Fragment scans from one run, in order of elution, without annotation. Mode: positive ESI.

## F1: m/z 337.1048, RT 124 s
337.1049 (100), 177.0591 (14), 296.9077 (11), 317.0655 (11), 312.9254 (11), 266.0429 (10), 147.0489 (9), 326.1093 (9), 177.0110 (8), 213.1108 (8), 124.9948 (7), 265.0654 (7), 305.0657 (7), 321.1129 (7)

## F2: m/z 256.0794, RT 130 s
207.1389 (100), 147.1157 (75), 256.0818 (54), 244.9985 (46), 177.0090 (33), 229.0511 (32), 208.1430 (31), 237.0797 (27), 158.9965 (24), 202.9863 (24), 116.9853 (23), 105.0694 (20), 145.1021 (19), 189.1285 (17)

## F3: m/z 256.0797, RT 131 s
207.1413 (100), 229.0499 (74), 252.9489 (48), 105.0685 (39), 191.0226 (37), 219.0196 (36), 158.9986 (27), 256.0761 (24), 147.1210 (23), 244.9923 (23), 189.1263 (19), 234.9539 (18), 189.1030 (17), 195.0189 (17)

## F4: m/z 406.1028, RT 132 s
406.1051 (100), 377.0544 (22), 303.0872 (17), 261.0508 (16), 97.0295 (13), 251.0232 (12), 404.1331 (11), 343.0861 (11), 245.8870 (11), 157.1245 (10), 395.0674 (10), 253.0726 (10), 250.9613 (10), 333.0667 (9)

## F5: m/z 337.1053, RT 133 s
337.1065 (100), 326.0655 (31), 294.9182 (11), 266.0480 (11), 177.0099 (10), 251.0896 (8), 286.7608 (8), 335.0692 (8), 212.2137 (8), 190.9824 (7), 150.0574 (7), 214.1028 (7), 230.0362 (7), 312.7457 (7)

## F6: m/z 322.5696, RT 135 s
320.0676 (100), 311.0615 (26), 313.0729 (18), 281.0797 (16), 302.0507 (15), 245.0412 (14), 254.0397 (14), 280.0444 (11), 284.0670 (10), 98.9752 (10), 316.2459 (7), 215.0308 (7), 166.0794 (7), 200.0347 (7)

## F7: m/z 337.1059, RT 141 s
337.1053 (100), 97.0294 (11), 315.1159 (11), 294.9164 (11), 207.0699 (10), 316.0987 (8), 162.0615 (7), 191.0366 (7), 314.9248 (7), 109.0650 (7), 287.1559 (7), 299.0732 (7), 327.0874 (7), 174.0037 (6)

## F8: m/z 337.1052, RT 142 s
337.1064 (100), 287.0561 (19), 120.0767 (8), 235.0098 (8), 121.0685 (6), 261.0372 (6), 312.9226 (6), 260.0386 (6), 218.0329 (6), 105.0210 (5), 263.0761 (5), 277.2145 (5), 296.0799 (5), 326.1461 (5)

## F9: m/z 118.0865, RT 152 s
118.0862 (100), 106.9948 (5)

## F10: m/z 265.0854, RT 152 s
249.1145 (100), 265.0844 (35), 263.0917 (21), 190.9852 (21), 119.0782 (17), 247.0857 (17), 143.0516 (16), 257.0612 (15), 218.9379 (14), 171.0910 (14), 210.0510 (14), 159.1187 (13), 145.0993 (12), 218.0691 (12)

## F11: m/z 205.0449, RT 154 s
205.0441 (100), 177.0070 (25), 105.0686 (22), 159.0007 (21), 192.0555 (20), 171.0464 (19), 162.0234 (17), 191.0329 (17), 147.0442 (15), 199.0204 (15), 180.0475 (14), 192.0326 (13), 156.9745 (12), 184.9716 (10)

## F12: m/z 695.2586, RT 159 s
299.1191 (100), 281.1042 (79), 505.2512 (58), 317.1255 (49), 695.2584 (39), 471.1123 (39), 367.1122 (38), 385.1179 (36), 523.2612 (28), 692.2168 (27), 281.0188 (24), 300.1294 (22), 317.0716 (22), 487.2402 (20)

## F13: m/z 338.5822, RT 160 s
271.0604 (100), 309.0660 (19), 307.8391 (10), 131.0540 (10), 212.1475 (10), 162.0532 (9), 220.0187 (9), 295.1364 (9), 216.1032 (8), 271.0201 (8), 273.0710 (8), 162.0880 (8), 178.0135 (8), 296.0989 (8)

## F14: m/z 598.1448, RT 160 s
271.0613 (100), 345.0281 (21), 272.0650 (21), 433.1120 (14), 363.0405 (14), 598.1485 (11), 579.1735 (11), 327.0180 (6), 337.1021 (6), 309.0055 (4), 124.9916 (4), 287.0564 (3), 293.0434 (3), 580.1668 (3)

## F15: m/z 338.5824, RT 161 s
271.0614 (100), 188.9908 (33), 186.9785 (29), 219.0371 (27), 285.0547 (24), 302.0785 (22), 149.0161 (21), 180.0853 (21), 213.0994 (21), 327.0662 (21), 113.0968 (20), 230.0918 (20), 151.0426 (19), 249.0324 (19)

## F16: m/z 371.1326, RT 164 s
371.1309 (100), 285.0954 (65), 207.0663 (27), 175.0389 (15), 119.0522 (13), 342.1248 (11), 95.0894 (10), 178.0590 (9), 279.0240 (9), 301.0695 (8), 110.9810 (8), 237.0294 (8), 259.0433 (8), 286.0896 (8)

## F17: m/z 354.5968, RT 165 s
343.0873 (100), 325.0755 (85), 303.0901 (70), 334.0851 (50), 177.0545 (46), 153.0175 (38), 344.0931 (26), 203.0278 (22), 161.0119 (17), 301.0802 (14), 304.0972 (14), 201.0580 (13), 201.0034 (12), 272.2450 (12)

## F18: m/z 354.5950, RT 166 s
343.0848 (100), 303.0861 (76), 325.0776 (55), 334.0885 (54), 153.0182 (30), 177.0571 (29), 304.0923 (20), 85.0288 (18), 179.0322 (18), 185.0142 (18), 219.0157 (15), 261.2110 (15), 161.0079 (14), 326.1063 (13)

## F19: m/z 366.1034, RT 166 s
343.0868 (100), 334.0833 (69), 303.0876 (67), 325.0765 (52), 177.0545 (30), 153.0183 (28), 207.0656 (28), 301.0711 (17), 219.0175 (15), 237.0265 (12), 304.0879 (11), 203.0252 (10), 175.0388 (9), 359.0436 (8)

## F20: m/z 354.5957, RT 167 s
325.0800 (100), 343.0835 (99), 303.0829 (79), 334.0866 (75), 301.0696 (35), 153.0191 (33), 129.0549 (30), 177.0530 (29), 219.0193 (22), 85.0251 (21), 185.0141 (21), 304.0823 (19), 261.0326 (18), 256.0045 (18)

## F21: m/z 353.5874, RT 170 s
301.0722 (100), 333.0752 (44), 286.0432 (32), 342.0828 (19), 302.0757 (18), 200.9840 (18), 219.0237 (18), 219.1122 (17), 287.0495 (17), 234.1274 (16), 337.0602 (16), 163.1121 (14), 167.1785 (14), 332.9911 (14)

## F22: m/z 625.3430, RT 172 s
317.0693 (100), 341.2725 (91), 305.2471 (71), 622.0307 (48), 323.2569 (38), 359.2794 (36), 151.1120 (35), 137.1318 (35), 360.2925 (33), 361.2961 (25), 133.1025 (25), 169.1234 (25), 342.2758 (24), 171.1395 (24)

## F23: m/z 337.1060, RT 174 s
337.1070 (100), 312.9252 (11), 265.0705 (10), 177.0034 (8), 264.0911 (8), 252.0980 (7), 299.1216 (7), 333.1526 (7), 120.0891 (7), 259.0396 (7), 275.0846 (7), 207.0675 (6), 178.9592 (6), 119.0540 (6)

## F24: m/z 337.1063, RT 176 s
337.1046 (100), 335.1679 (11), 257.1192 (10), 177.0064 (9), 177.0583 (9), 175.0423 (8), 239.0690 (8), 220.1171 (8), 213.1151 (7), 229.1078 (7), 235.1051 (7), 331.1411 (7), 259.1066 (7), 119.0859 (6)

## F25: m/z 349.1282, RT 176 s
349.1272 (100), 245.1195 (28), 347.0714 (13), 126.9975 (12), 326.7693 (9), 332.0485 (8), 263.1165 (7), 165.0686 (7), 126.0474 (7), 219.0277 (6), 331.0787 (6), 333.0363 (6), 271.0322 (6), 334.0617 (6)

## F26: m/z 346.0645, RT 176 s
332.0530 (100), 121.0671 (82), 245.1212 (62), 324.0563 (61), 261.0385 (57), 213.0067 (56), 293.0542 (56), 149.0631 (51), 324.1000 (51), 244.1752 (48), 201.1059 (46), 292.0407 (44), 227.0443 (43), 259.0735 (42)

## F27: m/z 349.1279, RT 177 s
349.1250 (100), 245.1166 (34), 347.0771 (26), 319.0659 (11), 221.0422 (9), 247.0993 (9), 245.0843 (9), 314.1328 (9), 300.1195 (9), 331.0606 (8), 288.0960 (8), 158.0794 (8), 185.0748 (8), 326.0757 (8)

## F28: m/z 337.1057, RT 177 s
337.1068 (100), 312.9292 (11), 327.1451 (11), 256.1410 (10), 231.0627 (10), 154.0574 (9), 97.0285 (8), 247.1406 (8), 229.0712 (8), 198.9684 (7), 280.1195 (7), 267.0841 (6), 131.0856 (6), 215.0124 (6)

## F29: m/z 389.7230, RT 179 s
389.7218 (100), 175.0375 (13), 376.2226 (12), 86.0935 (12), 237.1364 (9), 354.7040 (9), 149.0277 (8), 387.7200 (7), 320.1046 (6), 301.0688 (6), 221.1076 (6), 226.1607 (6), 227.0325 (6), 286.0821 (6)

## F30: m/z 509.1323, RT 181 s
509.1304 (100), 207.0633 (65), 281.0798 (30), 175.0382 (22), 395.0623 (22), 307.1266 (20), 494.1811 (18), 299.0833 (16), 349.1121 (16), 207.0362 (16), 369.1197 (14), 233.1358 (14), 359.0512 (14), 254.1208 (13)

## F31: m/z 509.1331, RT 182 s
494.1768 (100), 509.1320 (53), 207.0662 (24), 495.1856 (24), 307.1298 (17), 191.0852 (17), 175.0408 (15), 281.0792 (9), 377.0518 (9), 344.0210 (9), 389.1722 (8), 433.1321 (8), 462.0868 (8), 153.0186 (7)

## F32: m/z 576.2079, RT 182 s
328.1552 (100), 576.2138 (95), 177.0537 (71), 329.1561 (23), 145.0301 (18), 97.0656 (14), 400.1595 (12), 122.0691 (12), 121.0668 (11), 178.0560 (11), 345.2301 (11), 186.1036 (10), 163.1162 (9), 337.1052 (9)

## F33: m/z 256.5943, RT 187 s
229.0513 (100), 149.0947 (95), 236.0793 (84), 234.9474 (77), 121.0986 (68), 221.0338 (58), 245.0844 (50), 205.0550 (50), 234.0777 (44), 131.0896 (41), 203.0283 (38), 105.0692 (37), 217.0515 (37), 247.0716 (35)

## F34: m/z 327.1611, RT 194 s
327.1632 (100), 239.0769 (28), 155.0894 (22), 191.0225 (17), 271.1071 (15), 325.1285 (13), 105.0314 (13), 325.1855 (12), 213.0477 (12), 89.1121 (11), 153.1267 (11), 298.1203 (11), 95.0853 (11), 297.0942 (11)

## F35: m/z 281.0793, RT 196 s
177.0083 (100), 258.1466 (77), 272.1533 (75), 239.0806 (56), 259.0747 (52), 227.1301 (51), 210.1369 (46), 186.1317 (44), 195.1270 (39), 219.0879 (39), 177.1245 (38), 194.1983 (38), 179.0240 (37), 237.1553 (37)

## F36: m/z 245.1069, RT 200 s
245.1096 (100), 236.0925 (19), 223.9746 (16), 147.0284 (14), 210.0672 (14), 166.0348 (13), 128.0179 (10), 132.0525 (9), 189.0544 (9), 188.0810 (8), 229.0990 (8), 149.0117 (8), 177.0069 (7), 219.0547 (7)

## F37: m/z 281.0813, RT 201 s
273.1544 (100), 281.0829 (53), 264.1474 (41), 181.1131 (34), 81.0713 (31), 274.1647 (24), 191.1282 (21), 271.1261 (18), 201.0957 (17), 225.0900 (17), 181.0089 (16), 263.2011 (16), 273.1207 (16), 159.0756 (15)

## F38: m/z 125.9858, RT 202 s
84.9611 (100), 81.0343 (17), 120.9871 (17), 102.9729 (10), 84.0834 (8), 125.9832 (8)

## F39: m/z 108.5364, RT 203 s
87.0044 (100), 77.9968 (41), 96.0093 (40), 104.0340 (40), 105.0145 (32), 89.9379 (30), 86.9752 (26), 91.9518 (24)

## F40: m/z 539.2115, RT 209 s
539.2134 (100), 453.1749 (64), 454.1776 (21), 507.4931 (10), 435.1631 (10), 498.4998 (10), 509.9978 (7), 519.0192 (5), 536.2018 (5), 143.0681 (4), 393.1482 (4), 297.0805 (4), 199.0300 (4), 177.0586 (3)

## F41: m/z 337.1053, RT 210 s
337.1061 (100), 207.0667 (9), 207.0402 (8), 242.1057 (8), 258.0944 (7), 307.0358 (6), 162.0270 (6), 263.0531 (5), 301.0744 (5), 319.2834 (5), 312.9202 (5), 331.2150 (5), 289.0733 (5), 135.0791 (5)

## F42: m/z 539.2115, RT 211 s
539.2092 (100), 507.4964 (74), 453.1727 (68), 498.4857 (58), 281.0726 (31), 451.4944 (26), 510.4917 (26), 509.9956 (25), 537.1832 (25), 537.7106 (22), 536.1412 (21), 405.6960 (20), 289.0557 (19), 229.0861 (18)

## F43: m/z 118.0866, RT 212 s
118.0858 (100), 118.1218 (30), 116.9706 (11), 118.0613 (10)

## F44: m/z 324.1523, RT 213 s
315.1451 (100), 281.0762 (64), 314.1416 (41), 285.1038 (39), 300.1381 (25), 177.0088 (24), 281.0213 (23), 135.1172 (22), 219.0189 (21), 85.0265 (21), 299.0612 (21), 173.0559 (19), 293.1340 (19), 175.7982 (19)

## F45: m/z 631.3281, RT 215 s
631.3313 (100), 629.3127 (77), 365.2643 (21), 289.0540 (20), 629.2441 (14), 587.3422 (11), 585.3320 (11), 543.3073 (9), 366.2689 (9), 207.0680 (9), 409.0326 (6), 383.2789 (6), 229.0904 (6), 395.0422 (6)

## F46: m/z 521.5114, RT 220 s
507.4963 (100), 255.1398 (38), 507.9960 (29), 221.0824 (24), 254.0851 (21), 260.1054 (21), 470.1850 (21), 185.9518 (21), 418.1740 (21), 265.0864 (20), 338.0797 (19), 395.1896 (17), 409.1448 (17), 498.6823 (17)

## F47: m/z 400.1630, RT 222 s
134.0600 (100), 400.1590 (58), 296.1139 (36), 364.0878 (14), 229.0860 (13), 376.0963 (13), 279.0473 (12), 371.0412 (11), 380.6896 (11), 259.1082 (11), 308.1554 (11), 330.1636 (11), 266.1382 (10), 290.1898 (10)

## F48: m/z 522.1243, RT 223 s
274.0713 (100), 522.1260 (50), 275.0774 (14), 231.0527 (7), 507.5038 (7), 320.1033 (3), 259.0486 (2), 478.1516 (2), 481.2415 (2)

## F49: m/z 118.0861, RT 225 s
118.0869 (100), 106.9915 (9)

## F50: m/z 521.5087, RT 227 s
274.0723 (100), 507.4930 (52), 275.0770 (41), 498.4996 (35), 519.2000 (22), 466.0930 (19), 510.7490 (18), 423.1643 (15), 446.0529 (15), 414.1871 (14), 241.0381 (14), 255.1926 (14), 502.8538 (14), 175.0429 (13)

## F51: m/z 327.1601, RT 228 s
327.1626 (100), 325.1596 (24), 297.1064 (23), 239.0706 (22), 271.0992 (19), 211.0812 (18), 255.0705 (14), 285.1197 (14), 294.1676 (11), 296.1475 (11), 129.0679 (10), 215.0048 (10), 273.9679 (10), 263.9033 (9)

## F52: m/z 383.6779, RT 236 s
383.6779 (100), 374.6749 (13), 130.0665 (5), 368.6705 (4), 369.6729 (4), 375.1694 (3), 216.0634 (3), 222.0679 (3), 360.6777 (3), 365.1348 (3), 362.1312 (3), 313.1365 (2), 295.0678 (2), 311.9162 (2)

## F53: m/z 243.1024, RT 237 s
243.1050 (100), 131.0519 (27), 189.0548 (24), 187.0371 (23), 190.0592 (19), 228.0748 (15), 219.0836 (14), 145.0668 (13), 155.0804 (13), 230.0089 (13), 231.0864 (12), 122.9901 (11), 188.0502 (11), 220.0257 (11)

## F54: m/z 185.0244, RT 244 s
170.0422 (100), 142.9831 (28), 134.9789 (13), 153.0357 (12), 179.0285 (12), 181.9707 (10), 133.9729 (10), 163.9684 (10), 173.9630 (9), 138.9946 (8), 146.9623 (8), 157.0605 (8), 163.9356 (8), 174.9910 (8)

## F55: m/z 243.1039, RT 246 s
243.1034 (100), 189.0557 (31), 203.0701 (21), 85.0645 (17), 201.0582 (17), 178.9830 (14), 234.0673 (13), 167.1311 (12), 197.0650 (12), 172.0771 (11), 230.8724 (11), 199.1054 (11), 216.9401 (11), 99.0439 (11)

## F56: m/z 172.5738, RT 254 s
150.0137 (100), 119.0361 (12), 132.0013 (12), 97.9922 (12), 159.0534 (12), 133.1037 (11), 91.0559 (10), 131.0125 (10), 84.9561 (9), 169.0537 (9), 125.0018 (8), 133.0058 (8), 138.9503 (7)

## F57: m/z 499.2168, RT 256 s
499.2164 (100), 413.1794 (67), 231.1389 (8), 395.1687 (6), 177.0091 (6), 191.0245 (6), 414.1867 (6), 393.1936 (6), 337.1622 (5), 147.1193 (5), 193.1597 (5), 458.0116 (5), 241.1842 (5), 147.0795 (4)

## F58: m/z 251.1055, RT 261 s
208.0863 (100), 199.0837 (55), 217.0876 (25), 187.0808 (18), 85.0218 (16), 145.0767 (15), 200.9454 (14), 81.0685 (14), 98.9738 (13), 251.1069 (13), 136.0648 (12), 140.9862 (12), 178.0708 (12), 234.9411 (12)

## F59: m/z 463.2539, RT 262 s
341.1980 (100), 323.1833 (50), 305.1714 (31), 127.0393 (26), 359.2112 (26), 179.1435 (23), 161.1349 (15), 342.1995 (10), 97.0606 (9), 143.0872 (9), 318.8805 (8), 237.1514 (8), 197.1510 (7), 121.1043 (7)

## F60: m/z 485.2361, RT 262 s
485.2367 (100), 399.1966 (39), 400.2069 (7), 399.1449 (7), 241.0880 (6), 475.2208 (5), 324.8592 (5), 271.1315 (5), 464.8742 (4), 390.4090 (4), 343.2093 (4), 426.0616 (4), 217.1630 (4), 438.8188 (4)

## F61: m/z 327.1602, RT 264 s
327.1624 (100), 239.0693 (19), 297.1223 (16), 285.1147 (15), 255.0650 (13), 271.1022 (13), 296.0654 (11), 217.0426 (10), 275.1087 (10), 99.0420 (9), 203.0411 (9), 137.1303 (9), 325.2003 (9), 262.0858 (9)

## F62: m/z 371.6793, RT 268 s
371.6806 (100), 327.1615 (16), 341.1605 (11), 340.6564 (10), 343.0891 (6), 340.1785 (5), 323.9173 (5), 354.8853 (5), 220.0384 (5), 201.0945 (5), 335.3770 (5), 349.6745 (5), 165.0495 (5), 215.1131 (5)

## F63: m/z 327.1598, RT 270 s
327.1629 (100), 271.0970 (19), 241.0517 (14), 297.1135 (13), 239.0662 (9), 285.1089 (9), 155.0876 (7), 213.0458 (7), 268.1537 (7), 275.1204 (7), 243.0691 (6), 296.9335 (6), 184.0887 (6), 212.0808 (6)

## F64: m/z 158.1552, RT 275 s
158.1556 (100), 142.9870 (35), 134.9810 (13), 113.9671 (13), 125.0005 (11), 143.9882 (11), 102.0867 (11), 141.9585 (11), 133.9687 (10), 97.0065 (9)

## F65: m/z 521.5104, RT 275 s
507.4977 (100), 498.5003 (38), 439.9250 (23), 275.2006 (21), 499.5123 (20), 395.4810 (20), 265.0857 (18), 176.0836 (16), 189.0506 (16), 498.3918 (16), 502.8779 (16), 395.0599 (16), 518.1920 (16), 145.0510 (15)

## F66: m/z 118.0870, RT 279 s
118.0877 (100), 107.5215 (12), 107.6739 (4)

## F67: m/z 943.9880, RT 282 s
943.9938 (100), 750.5520 (18), 773.6455 (18), 487.3263 (18), 319.0958 (17), 343.0982 (17), 255.1499 (17), 412.9821 (15), 682.4263 (15), 840.3036 (15), 375.1420 (14), 621.4995 (14), 668.8923 (14), 708.3024 (14)

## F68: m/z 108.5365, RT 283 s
87.0005 (100), 96.0089 (67), 105.0037 (67), 90.9467 (40), 105.1355 (19)

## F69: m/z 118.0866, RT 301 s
118.0854 (100), 113.9645 (8)

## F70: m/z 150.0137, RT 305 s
150.0138 (100), 129.0500 (14), 105.0365 (13), 122.0743 (13), 144.9835 (13), 83.0584 (12), 132.0018 (10), 148.0302 (8), 131.0074 (7), 141.0874 (5)

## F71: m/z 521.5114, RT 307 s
507.4953 (100), 498.4801 (31), 508.0054 (18), 519.5149 (14), 434.8808 (12), 468.2316 (12), 509.9516 (11), 417.8401 (11), 255.0957 (11), 460.8510 (11), 351.1481 (10), 277.1746 (10), 185.9202 (10), 518.9594 (10)

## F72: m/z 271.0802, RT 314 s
233.0427 (100), 252.0625 (67), 242.0473 (54), 204.0209 (30), 258.0539 (23), 239.9355 (22), 95.0893 (18), 180.0108 (16), 242.9255 (16), 259.8147 (16), 131.0586 (15), 260.0773 (15), 241.0538 (14), 196.9798 (13)

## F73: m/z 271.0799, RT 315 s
233.0421 (100), 251.0408 (85), 252.0575 (76), 242.0449 (53), 241.0512 (36), 219.0169 (29), 216.0422 (24), 220.0284 (24), 260.0462 (22), 212.2154 (19), 257.0695 (19), 223.9517 (16), 255.0832 (16), 151.0334 (14)

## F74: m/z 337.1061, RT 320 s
312.9242 (100), 296.9153 (81), 162.0404 (72), 304.2391 (70), 259.0947 (61), 291.8374 (60), 311.1348 (56), 332.9271 (56), 252.9850 (53), 308.9064 (49), 241.1175 (47), 279.1216 (47), 285.0615 (46), 313.0859 (46)

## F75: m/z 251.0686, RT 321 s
251.0703 (100), 216.1569 (13), 105.0695 (10), 235.1241 (9), 246.9539 (9), 166.0915 (9), 229.9966 (8), 190.9617 (8), 228.7901 (8), 245.9658 (8), 226.9463 (7), 212.2436 (6), 247.0897 (5)

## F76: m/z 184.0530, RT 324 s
159.9718 (100), 170.0436 (78), 161.0352 (50), 182.0515 (49), 170.1920 (29), 133.0415 (25), 177.9575 (20), 169.9433 (19), 84.9596 (18), 179.0502 (17), 133.0223 (16), 162.0068 (16), 174.9826 (16), 184.0522 (15)

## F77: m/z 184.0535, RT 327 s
161.0372 (100), 170.0421 (46), 179.0468 (40), 182.0544 (20), 152.0311 (16), 184.0573 (9), 97.9684 (8), 162.0268 (7), 170.1604 (7), 153.0226 (7), 84.9612 (6), 161.0141 (6), 160.0526 (6), 171.0417 (6)

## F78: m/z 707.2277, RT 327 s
251.0686 (100), 269.0783 (26), 479.1463 (26), 252.0714 (15), 476.1392 (9), 371.1055 (5), 480.1612 (5), 229.0876 (3), 266.0675 (3), 270.0844 (3), 292.1006 (3), 380.1057 (2), 371.0735 (2)

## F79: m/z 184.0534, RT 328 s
170.0424 (100), 161.0382 (63), 179.0452 (37), 159.9703 (35), 182.0590 (14), 84.9598 (12), 157.0645 (9), 144.9418 (8), 162.0219 (7), 138.9636 (7), 147.0352 (7), 167.8232 (7), 171.0485 (7), 133.0433 (7)

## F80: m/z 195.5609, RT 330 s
193.0572 (100), 170.0429 (79), 179.0518 (53), 161.0388 (49), 147.0430 (30), 184.0514 (30), 173.0496 (28), 185.0569 (26), 156.9662 (25), 174.9747 (22), 181.9440 (18), 180.0392 (16), 129.9825 (16), 180.9403 (15)

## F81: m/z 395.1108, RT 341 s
395.1143 (100), 365.0634 (41), 380.0865 (12), 366.0732 (9), 322.0424 (6), 370.8771 (5), 309.8582 (5), 373.0890 (4), 387.8774 (4), 232.9368 (4), 181.0443 (4), 350.1304 (4), 260.9873 (4), 260.9172 (4)

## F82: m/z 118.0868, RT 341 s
118.0848 (100), 106.5417 (15)

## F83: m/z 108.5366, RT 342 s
87.0042 (100), 96.0064 (100), 86.9908 (97), 87.1008 (52)

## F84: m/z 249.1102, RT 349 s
249.1122 (100), 238.1003 (13), 227.0646 (12), 212.9175 (10), 179.0060 (10), 219.0796 (9), 202.9802 (8), 107.0844 (8), 226.9521 (6), 160.9923 (6), 226.1111 (6), 206.9276 (6), 74.9296 (6), 171.0548 (5)

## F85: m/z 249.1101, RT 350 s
249.1095 (100), 181.0514 (16), 183.2377 (16), 231.1082 (12), 247.0319 (11), 198.9657 (9), 217.0414 (9), 229.0802 (9), 145.0019 (8), 204.9519 (8), 244.9615 (7), 190.0245 (7), 229.0028 (7), 225.0536 (6)

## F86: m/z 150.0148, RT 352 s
150.0140 (100), 132.0062 (36), 133.0392 (20), 128.0145 (11), 105.0308 (9), 133.0867 (9), 146.0305 (7), 145.0381 (6), 99.0030 (5)

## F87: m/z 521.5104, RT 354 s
507.4997 (100), 498.4934 (56), 508.0008 (30), 509.9995 (22), 498.6516 (19), 281.0891 (18), 508.5252 (18), 465.8555 (14), 404.4888 (13), 454.9272 (13), 476.1832 (13), 477.2090 (13), 516.5008 (13), 213.0717 (12)

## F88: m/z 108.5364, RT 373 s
96.0070 (100), 97.0635 (94), 103.9433 (65), 104.0559 (56)

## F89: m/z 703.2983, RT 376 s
703.3005 (100), 700.3612 (22), 658.2611 (22), 657.2606 (12), 699.3516 (10), 685.2944 (9), 498.1931 (8), 497.1819 (7), 483.1699 (6), 556.1995 (6), 538.3160 (6), 701.3546 (6), 629.2252 (6), 512.2126 (6)

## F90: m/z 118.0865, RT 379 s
118.0862 (100), 97.0275 (10)

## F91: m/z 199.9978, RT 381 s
199.9968 (100), 176.9804 (51), 125.0065 (28), 158.0075 (22), 185.0474 (16), 175.9659 (16), 178.9954 (15), 188.0483 (14), 84.9614 (13), 159.0085 (13), 135.9656 (12), 181.9907 (12), 148.9773 (11), 141.9865 (11)

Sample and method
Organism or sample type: Citrus sinensis
MS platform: maXis 4G
Preparation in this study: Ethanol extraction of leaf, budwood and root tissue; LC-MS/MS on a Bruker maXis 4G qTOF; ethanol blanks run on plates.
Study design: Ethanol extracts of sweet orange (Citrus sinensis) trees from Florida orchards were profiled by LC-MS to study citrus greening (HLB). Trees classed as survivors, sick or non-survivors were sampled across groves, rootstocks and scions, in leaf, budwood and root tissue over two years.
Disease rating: 1
Setting: orchard grove
Extract: ethanol
Material: Leaf
Strain: Hamlin scion
Genotype: rootstock Swingle
Dataset: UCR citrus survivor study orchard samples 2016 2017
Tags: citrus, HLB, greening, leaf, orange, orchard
